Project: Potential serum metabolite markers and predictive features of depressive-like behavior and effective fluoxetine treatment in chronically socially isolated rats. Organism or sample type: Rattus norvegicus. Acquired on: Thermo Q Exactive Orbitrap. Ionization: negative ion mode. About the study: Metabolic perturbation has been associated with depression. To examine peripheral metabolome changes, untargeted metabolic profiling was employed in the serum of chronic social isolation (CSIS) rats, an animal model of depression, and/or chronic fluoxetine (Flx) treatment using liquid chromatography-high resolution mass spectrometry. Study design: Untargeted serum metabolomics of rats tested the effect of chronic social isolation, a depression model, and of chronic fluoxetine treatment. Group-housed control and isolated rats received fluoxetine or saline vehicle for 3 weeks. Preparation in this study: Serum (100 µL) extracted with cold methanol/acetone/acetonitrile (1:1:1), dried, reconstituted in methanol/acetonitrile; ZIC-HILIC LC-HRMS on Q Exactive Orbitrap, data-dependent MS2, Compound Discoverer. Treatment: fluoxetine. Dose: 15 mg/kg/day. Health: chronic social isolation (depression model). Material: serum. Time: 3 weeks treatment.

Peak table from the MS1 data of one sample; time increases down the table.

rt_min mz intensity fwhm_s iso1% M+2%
7.96 73.030 1.1e5 17 - -
7.96 73.971 8.6e4 83 - -
7.96 387.286 7.6e4 10 - -
7.96 508.341 6.8e4 13 - -
7.96 255.080 6.4e4 13 - -
7.96 160.041 5.7e4 10 - -
7.96 163.909 1.9e4 20 - -
7.96 103.005 1.8e4 34 - -
7.96 115.016 1.6e4 30 - -
7.96 164.892 1.6e4 20 - -
7.96 177.030 1.3e4 20 - -
8.02 346.081 4.7e5 10 - -
8.02 466.294 4.7e5 13 23 -
8.02 132.869 4.4e5 13 - -
8.02 597.305 3.4e5 13 28 -
8.02 239.077 2.2e5 10 - -
8.02 504.309 1.4e5 10 - -
8.02 494.325 1.0e5 10 - -
8.02 585.305 1.0e5 10 - -
8.02 283.264 8.3e4 13 - -
8.02 204.125 4.0e4 17 - -
8.02 430.031 2.8e4 20 - -
8.02 152.987 2.7e4 17 - -
8.02 211.037 2.6e4 13 - -
8.02 166.052 2.3e4 20 - -
8.02 110.026 2.3e4 23 - -
8.02 194.083 2.1e4 27 - -
8.02 142.052 1.5e4 56 - -
8.02 268.997 1.4e4 13 - -
8.02 213.008 1.3e4 13 - -
8.07 266.088 4.5e5 10 - -
8.07 258.057 3.3e5 10 - -
8.07 231.932 2.7e5 23 - -
8.07 134.866 2.6e5 17 - -
8.07 101.025 1.9e5 40 - -
8.07 220.083 1.9e5 13 - -
8.07 274.003 1.7e5 13 - -
8.07 595.289 1.6e5 13 33 -
8.07 136.864 1.3e5 17 - -
8.07 310.114 1.1e5 10 - -
